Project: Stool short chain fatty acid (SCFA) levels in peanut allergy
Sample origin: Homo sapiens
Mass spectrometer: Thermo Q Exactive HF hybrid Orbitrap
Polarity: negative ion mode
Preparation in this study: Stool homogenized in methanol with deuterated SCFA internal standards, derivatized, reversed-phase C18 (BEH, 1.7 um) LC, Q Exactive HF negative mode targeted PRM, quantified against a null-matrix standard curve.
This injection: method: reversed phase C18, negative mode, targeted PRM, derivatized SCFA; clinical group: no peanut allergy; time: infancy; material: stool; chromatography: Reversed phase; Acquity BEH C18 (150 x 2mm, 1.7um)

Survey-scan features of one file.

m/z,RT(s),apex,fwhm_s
215.0571,250,1.2e4,1
213.8872,250,1.7e4,6
228.9789,250,1.5e4,3
218.1044,250,1.4e4,4
161.8932,250,1.3e4,3
171.9570,250,2.8e4,24
150.9459,250,2.1e4,22
165.0185,250,1.9e4,2
163.0258,250,1.2e4,2
190.8814,251,2.7e4,1
174.8864,251,2.7e4,24
251.9952,251,2.0e4,12
247.9237,251,1.9e4,14
184.8891,251,1.2e4,2
331.9326,251,1.6e4,6
177.0298,251,1.2e4,4
229.8740,251,1.7e4,8
211.8304,251,1.5e4,9
204.9357,251,1.5e4,8
236.8777,251,1.2e4,2
320.8644,251,1.2e4,2
293.8851,251,1.0e4,2
265.8955,252,1.8e4,8
311.8521,252,1.6e4,2
261.8510,252,3.7e4,17
227.7934,252,3.2e4,16
246.8864,252,2.4e4,22
156.0657,252,1.4e4,4
169.0723,253,1.4e4,4
203.8439,253,2.6e4,14
162.9327,253,1.4e4,3
294.8308,253,1.1e4,2
265.8900,253,2.0e4,12
309.8703,253,1.5e4,7
288.9367,253,1.5e4,7
291.8837,253,1.4e4,6
252.9034,253,1.4e4,2
233.9342,253,1.4e4,2
249.0993,254,1.6e4,3
353.8962,255,2.4e4,26
244.8505,255,1.9e4,12
188.0670,255,1.5e4,5
275.8744,255,1.3e4,6
255.8666,255,3.3e4,16
245.8635,255,1.5e4,11
232.9263,255,1.4e4,5
257.8192,255,4.9e4,24
193.8150,255,2.9e4,19
243.8665,255,1.6e4,12
190.8812,255,2.6e4,5
205.9375,255,2.5e4,3
259.8162,256,2.0e4,17
216.9368,256,2.0e4,19
156.9149,256,1.8e4,16
176.9596,256,1.8e4,6
371.9011,256,3.6e4,24
289.9367,256,2.2e4,24
259.8611,256,1.6e4,11
231.8535,256,1.3e4,3
218.9262,256,1.2e4,4
179.8412,256,2.5e4,18
331.9327,256,1.4e4,2
206.0334,256,1.2e4,3
257.8636,257,3.2e4,14
190.9748,257,2.1e4,8
170.9435,257,2.1e4,24
238.9315,257,1.6e4,15
204.9312,257,1.3e4,2
196.0624,257,1.2e4,2
285.0841,257,1.3e4,3
273.8774,257,1.8e4,8
309.8701,257,1.7e4,5
173.0227,258,1.3e4,2
216.8298,258,1.3e4,2
275.8743,258,1.6e4,2
216.9091,258,1.3e4,6
303.1212,258,1.6e4,2
246.8476,259,2.0e4,1
178.9483,259,2.9e4,32
266.8826,259,1.9e4,14
250.0580,259,1.9e4,3
228.0988,259,1.5e4,5
265.8900,259,1.3e4,2
183.9336,259,1.3e4,2
156.0292,260,1.4e4,2
199.0832,260,1.4e4,6
166.0725,260,1.2e4,2
288.1103,260,1.4e4,2
161.0557,260,2.1e4,12
268.8799,260,1.7e4,11
304.1053,260,1.5e4,4
267.1100,260,1.5e4,5
234.9115,260,1.3e4,3
265.0581,260,1.7e4,5
268.0951,260,1.5e4,3
188.0670,261,1.9e4,6
232.9264,261,1.7e4,2
186.0667,261,1.7e4,2
179.0222,261,1.4e4,3
183.0769,261,1.3e4,2
187.0386,261,1.4e4,4
249.0741,261,1.4e4,3
187.0065,261,1.2e4,1
194.0929,261,1.8e4,2
240.9553,262,1.8e4,5
294.1210,262,1.5e4,2
161.0558,263,2.2e4,2
182.9212,264,2.2e4,5
173.0228,264,1.6e4,6
235.0473,264,1.7e4,5
226.0579,264,1.4e4,3
161.0556,264,1.9e4,1
274.9372,264,1.8e4,13
320.1003,264,1.7e4,3
187.0065,264,1.6e4,2
330.0960,265,1.5e4,2
199.0732,265,2.4e4,3
194.0929,265,1.9e4,3
172.0356,265,1.8e4,10
166.0726,265,1.8e4,2
205.0362,265,1.8e4,4
209.0176,265,2.0e4,15
212.9826,265,1.7e4,10
214.0388,266,2.0e4,5
183.0769,266,1.8e4,3
236.0676,266,1.7e4,2
204.0410,266,1.9e4,3
304.9142,266,2.2e4,25
161.0550,266,2.2e4,4
208.9336,266,2.1e4,2
298.0793,266,1.9e4,5
186.0248,266,1.8e4,4
201.0892,266,1.7e4,5
202.0466,266,1.5e4,4
188.0672,267,2.4e4,5
255.1100,267,1.8e4,2
232.9266,267,1.6e4,3
281.1005,267,1.8e4,2
230.0417,267,1.6e4,2
160.0144,267,2.7e4,6
195.0018,267,2.0e4,21
203.0683,268,2.3e4,6
183.0881,268,2.0e4,6
306.1211,268,1.8e4,2
151.0333,268,1.7e4,3
188.0669,268,2.2e4,1
312.0952,268,2.2e4,7
209.1040,268,2.0e4,5
215.0419,268,2.5e4,12
199.0731,268,2.3e4,2
318.0957,268,1.8e4,2
174.0513,269,2.5e4,13
315.1214,269,2.5e4,10
217.0495,269,2.2e4,10
225.9554,269,2.0e4,13
326.1011,269,1.9e4,3
264.8725,269,1.7e4,2
158.0561,269,4.3e4,2
226.0579,269,1.9e4,2
212.9827,269,1.8e4,2
358.1272,269,2.0e4,3
330.0959,269,2.0e4,4
226.0499,269,1.8e4,3
163.0271,270,2.1e4,16
211.0469,270,4.8e4,62
161.0553,270,3.5e4,11
188.0671,270,3.4e4,4
174.0511,270,3.3e4,1
199.0387,270,2.4e4,13
297.0840,270,2.3e4,3
315.0851,270,2.0e4,3
158.0561,271,4.6e4,1
297.1107,271,2.3e4,2
268.0952,271,2.2e4,4
285.0841,271,2.1e4,6
187.0386,271,2.0e4,6
190.0197,271,2.0e4,5
181.0248,271,1.8e4,1
199.0729,271,3.1e4,2
295.1052,271,2.2e4,3
295.1160,271,1.8e4,2
322.1158,271,2.1e4,6
155.0089,272,3.2e4,29
171.0516,272,2.4e4,7
235.0473,272,2.4e4,7
205.0362,272,2.3e4,2
243.0886,272,2.3e4,5
204.0410,272,2.3e4,4
255.1100,272,2.2e4,2
172.0356,272,2.2e4,7
202.0466,272,2.2e4,5
279.1100,272,2.0e4,4
300.0850,272,2.0e4,3
260.0901,272,2.0e4,3
214.0466,272,4.2e4,40
163.0085,272,3.3e4,57
163.0272,272,2.3e4,2
267.0848,272,2.0e4,2
174.0512,273,2.6e4,2
277.0690,273,2.5e4,2
190.0809,273,2.4e4,17
330.0959,273,2.4e4,2
173.0197,273,3.8e4,31
270.1111,273,2.6e4,8
351.1061,273,2.4e4,3
209.0176,273,2.1e4,7
257.9582,273,2.6e4,30
192.0601,273,2.5e4,13
203.0761,273,2.4e4,4
187.0386,273,2.1e4,2
171.0767,273,2.0e4,19
179.9356,274,2.7e4,2
167.0202,274,2.6e4,47
228.0987,274,2.4e4,13
271.0686,274,2.3e4,14
157.0246,274,4.7e4,63
279.0736,274,3.0e4,21
215.0418,274,2.0e4,1
204.0355,274,1.9e4,2
158.0560,275,4.9e4,1
306.0846,275,4.1e4,39
188.0668,275,3.6e4,4
199.0733,275,3.3e4,4
214.0388,275,2.3e4,8
298.0793,275,2.3e4,4
245.1156,275,1.9e4,1
175.0272,275,3.0e4,33
199.0388,275,2.7e4,5
151.0697,275,2.7e4,2
212.9826,275,2.5e4,3
255.1099,275,2.4e4,4
254.0784,275,2.3e4,6
226.0580,275,2.3e4,8
202.0831,275,2.3e4,11
201.0626,275,2.3e4,4
164.0346,275,2.2e4,2
324.1216,275,2.0e4,3
210.0628,275,4.1e4,91
181.0360,275,3.4e4,21
174.0512,275,3.2e4,6
219.0997,275,2.8e4,6
229.0943,275,2.6e4,2
329.1007,275,2.5e4,10
169.0359,275,2.4e4,13
218.0782,275,2.3e4,3
259.0838,275,2.3e4,4
295.1162,275,2.1e4,2
275.1264,275,2.5e4,3
227.1049,275,2.3e4,3
356.1116,276,2.2e4,4
187.0386,276,2.4e4,2
199.0730,276,2.4e4,2
261.0994,276,2.6e4,10
300.0850,276,2.3e4,1
217.0497,276,2.1e4,3
277.0943,276,2.8e4,9
326.1009,276,2.7e4,3
358.1273,276,2.1e4,3
330.1322,277,2.5e4,3
244.0944,277,2.2e4,6
295.0797,277,2.0e4,2
188.0670,277,3.2e4,4
255.8221,277,2.2e4,6
174.0247,277,2.7e4,26
152.9245,277,2.1e4,2
257.8192,277,2.1e4,2
218.9456,277,2.0e4,2
208.9342,278,1.9e4,2
156.9746,278,5.0e4,44
318.0956,278,2.3e4,9
195.0018,278,2.1e4,4
236.9289,278,3.4e4,1
204.0355,279,2.2e4,2
158.0561,279,4.6e4,2
292.0691,279,2.6e4,2
196.0834,279,2.2e4,3
229.0577,279,4.3e4,82
243.0735,279,4.9e4,45
226.0467,279,4.2e4,46
333.0956,279,3.5e4,53
362.1223,279,3.1e4,4
171.0767,279,2.9e4,6
156.0486,279,2.8e4,28
348.1064,279,2.7e4,3
256.0688,279,2.6e4,31
285.0841,279,2.6e4,8
302.0898,279,2.6e4,15
271.0686,279,2.4e4,2
212.9826,279,2.4e4,3
356.1117,279,2.4e4,2
334.1272,279,2.2e4,2
178.9483,279,2.2e4,5
188.0670,280,3.2e4,1
236.9292,280,3.2e4,5
312.0952,280,3.0e4,25
239.0685,280,2.3e4,4
271.1050,280,3.0e4,15
342.1321,280,2.7e4,10
330.0959,280,2.5e4,5
349.1268,280,2.4e4,2
218.0783,280,2.4e4,4
216.0624,281,4.1e4,52
215.0785,281,3.8e4,54
203.0337,281,2.7e4,24
214.0388,281,2.6e4,6
188.0668,281,3.3e4,1
202.0831,281,3.0e4,31
259.0838,281,2.4e4,5
240.0737,281,4.9e4,53
329.1007,281,3.1e4,34
187.0386,281,2.7e4,8
206.0758,281,2.6e4,22
238.0733,281,2.5e4,2
158.0561,281,5.0e4,2
269.0893,281,4.9e4,75
183.0404,281,4.9e4,38
163.0253,281,4.8e4,35
199.0734,281,4.6e4,8
296.1001,281,4.4e4,49
151.0252,281,4.3e4,47
238.0579,281,4.1e4,41
257.0893,281,4.0e4,58
200.0228,281,4.0e4,65
185.0675,281,4.0e4,78
222.0518,281,4.0e4,51
250.0581,281,3.9e4,54
270.0847,281,3.6e4,61
240.0625,281,3.5e4,53
323.1111,281,3.4e4,53
277.0943,281,3.3e4,7
174.0512,281,3.3e4,3
161.0549,281,3.2e4,7
199.0468,281,3.2e4,74
203.0684,281,3.2e4,10
265.0582,281,2.9e4,18
330.1322,281,2.9e4,4
258.0635,281,2.9e4,39
326.1010,281,2.9e4,8
206.0334,281,2.9e4,29
195.0599,281,2.8e4,21
295.1161,281,2.8e4,4
324.0951,281,2.8e4,14
307.0798,281,2.8e4,15
313.1168,281,2.7e4,7
211.0622,281,2.7e4,4
205.0362,281,2.6e4,2
254.0784,281,2.4e4,5
235.0473,281,2.4e4,6
205.0840,281,2.3e4,3
203.8685,281,2.1e4,4
196.0358,282,5.0e4,62
308.1002,282,4.9e4,64
303.0849,282,4.4e4,39
268.0689,282,4.3e4,42
230.0781,282,4.1e4,48
197.0562,282,3.3e4,5
179.0648,282,3.2e4,81
236.0675,282,2.8e4,15
283.0684,282,2.5e4,24
299.1005,282,2.4e4,2
197.0464,282,2.3e4,2
206.0930,282,2.2e4,2
178.0808,282,2.1e4,7
300.0852,282,2.1e4,5
231.0630,282,2.5e4,3
280.0688,283,3.6e4,50
185.9489,283,3.1e4,5
325.1168,283,2.9e4,6
183.0769,283,2.9e4,5
310.0794,283,2.6e4,4
267.0850,283,2.6e4,7
295.1052,283,2.5e4,4
355.1274,283,2.2e4,2
241.0578,283,4.8e4,55
253.0579,283,4.5e4,48
290.1009,283,4.0e4,93
174.0512,283,3.8e4,5
188.0670,283,3.6e4,2
292.0690,283,2.5e4,4
178.9483,283,2.3e4,3
158.0559,283,4.8e4,1
236.0676,284,2.9e4,4
352.8537,284,2.4e4,7
152.9245,284,2.3e4,4
260.0900,284,2.6e4,10
322.1159,284,2.9e4,17
306.0957,284,2.5e4,3
188.0659,285,3.4e4,5
163.9074,285,2.7e4,9
238.0734,285,2.2e4,2
332.1116,285,3.8e4,65
347.1111,285,3.2e4,29
205.0363,285,2.9e4,3
295.1053,285,2.6e4,27
299.1005,285,2.3e4,4
321.0954,286,4.2e4,52
228.0987,286,3.2e4,48
295.1161,286,2.7e4,4
232.9349,286,2.7e4,15
211.0622,286,2.6e4,3
